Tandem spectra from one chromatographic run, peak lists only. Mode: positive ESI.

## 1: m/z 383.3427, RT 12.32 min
msms = {383.3409: 100, 187.1240: 74, 368.3271: 15, 188.1255: 12, 144.9774: 9, 346.0200: 8, 139.1845: 8, 173.1086: 8, 284.1682: 8, 199.1259: 7, 355.3109: 7, 363.2820: 7, 284.2185: 7, 367.3141: 7, 197.8721: 7, 186.1094: 7, 346.6830: 7, 213.1388: 6}

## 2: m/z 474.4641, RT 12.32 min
msms = {433.3415: 100, 474.4643: 51, 434.3495: 27, 472.4849: 8, 226.9507: 7, 452.3597: 7, 472.5272: 6, 135.0016: 6, 270.9657: 6, 172.1201: 6, 451.3521: 5, 270.0230: 5, 437.2306: 5, 158.9634: 5, 278.1646: 5, 274.1528: 4, 365.1812: 4, 427.2423: 4}

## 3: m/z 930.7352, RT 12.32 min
msms = {930.7322: 100, 466.5352: 24, 522.5878: 16, 516.4091: 13, 523.5933: 12, 494.5641: 12, 359.2646: 12, 520.7781: 11, 254.0550: 11, 473.2629: 11, 590.2621: 10, 465.3792: 10, 362.9331: 10, 523.2473: 10, 556.1961: 10, 575.2008: 10, 651.3459: 10, 364.9378: 9}

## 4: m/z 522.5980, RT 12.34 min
msms = {522.5966: 100, 485.3748: 32, 520.5729: 8, 254.3216: 5, 283.2599: 5, 500.9150: 5, 183.0136: 5, 245.1180: 5, 520.4697: 5, 63.0304: 4, 246.1302: 4, 317.8992: 4, 486.3719: 4, 519.5937: 4, 388.8438: 4, 454.1458: 4, 511.3384: 4, 158.9636: 4}

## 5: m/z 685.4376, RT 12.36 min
msms = {685.4371: 100, 309.1807: 5, 158.9668: 4, 380.2578: 3, 466.5344: 3, 683.4705: 2, 213.1777: 2, 316.1703: 2, 145.1073: 2, 165.1279: 2, 271.1698: 2, 143.0855: 2, 629.4954: 2, 683.5228: 2, 174.9365: 2, 649.7999: 2, 217.1226: 2, 515.3712: 2}

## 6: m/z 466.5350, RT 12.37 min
msms = {466.5352: 100, 464.5190: 4, 266.8155: 2, 311.0352: 2, 324.9537: 2, 433.8387: 2, 313.1870: 2, 266.2274: 2, 277.1707: 2, 314.3610: 2, 159.0417: 2, 196.1325: 2, 447.7611: 2, 162.0552: 2, 463.3879: 2, 210.0798: 2, 314.3327: 2, 461.3688: 2}

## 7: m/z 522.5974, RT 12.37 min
msms = {522.5944: 100, 485.3798: 11, 270.3151: 8, 249.1721: 5, 329.1756: 5, 434.5313: 5, 260.9734: 5, 268.2217: 5, 298.3410: 5, 453.8757: 5, 466.5387: 4, 270.2726: 4, 444.0418: 4, 317.9315: 4, 519.5416: 4, 407.8666: 4, 474.3043: 4, 184.9714: 4}

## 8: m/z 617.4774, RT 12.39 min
msms = {617.4740: 100, 361.2361: 46, 615.4722: 12, 615.5826: 11, 362.2317: 9, 614.4984: 8, 343.2172: 7, 581.0531: 7, 135.0063: 7, 277.2525: 6, 585.3354: 6, 245.9458: 6, 319.2304: 6, 360.2200: 6, 498.4633: 6, 456.3322: 6, 233.1532: 6, 329.2430: 5}

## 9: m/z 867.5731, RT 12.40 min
msms = {593.2756: 100, 592.2689: 53, 533.2538: 35, 594.2770: 33, 534.2556: 11, 867.5806: 4, 460.2281: 3, 587.2307: 2, 863.5416: 2, 548.4062: 2, 595.2830: 2, 756.2852: 2, 565.2822: 2, 865.6342: 2, 459.2214: 2, 551.2911: 2, 377.0817: 2, 593.3632: 2}

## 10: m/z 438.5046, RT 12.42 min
msms = {438.5027: 100, 371.1662: 10, 244.2814: 9, 130.1617: 8, 383.7653: 8, 311.0092: 7, 343.3735: 7, 186.8998: 7, 324.9374: 6, 119.0127: 6, 329.2415: 6, 387.3293: 6, 335.1732: 6, 122.0938: 6, 282.3219: 6}

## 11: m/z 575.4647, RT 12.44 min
msms = {575.4623: 100, 347.2547: 48, 573.4459: 39, 510.3669: 13, 348.2576: 8, 226.9489: 6, 274.7388: 6, 349.2598: 6, 536.3667: 6, 345.2443: 5, 573.2579: 5, 367.8967: 5, 371.1639: 5, 416.2589: 5, 358.2193: 5, 490.1476: 5, 573.2007: 5, 255.2960: 5}

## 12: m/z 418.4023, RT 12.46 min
msms = {416.4788: 100, 381.4605: 47, 247.1330: 46, 378.4342: 45, 219.1217: 44, 304.8041: 42, 216.9790: 38}

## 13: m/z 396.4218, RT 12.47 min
msms = {227.0152: 100, 325.2964: 99, 394.4537: 96, 394.4092: 79, 348.8416: 76, 191.0187: 75, 189.0625: 63, 172.2105: 61, 357.0534: 61, 370.9059: 59, 210.1406: 57, 266.0272: 56, 357.2490: 56, 373.7288: 56, 216.9849: 53, 277.1732: 53, 236.1189: 51, 285.8898: 49}

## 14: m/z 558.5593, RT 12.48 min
msms = {555.5816: 100, 517.6273: 64, 352.9874: 59, 420.9984: 50, 302.2737: 40, 300.2767: 40, 545.0717: 40, 204.1597: 39, 493.2627: 39, 104.1333: 38, 365.3467: 38, 447.4612: 35, 553.7823: 35, 218.9750: 34, 158.9989: 33, 257.2230: 33, 370.3324: 33, 58.0523: 32}

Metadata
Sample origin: Cyanobacteria
Acquired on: maXis
Study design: A collection of cyanobacterial samples (plate 31) analysed by LC-MS/MS on a maXis instrument for GNPS molecular networking. Runs are fractions or extracts of different cyanobacterial strains, with no designed comparison between conditions.
Sample: method: maXis instrument
Dataset: Cyanobacterial collection Plate31
Accession: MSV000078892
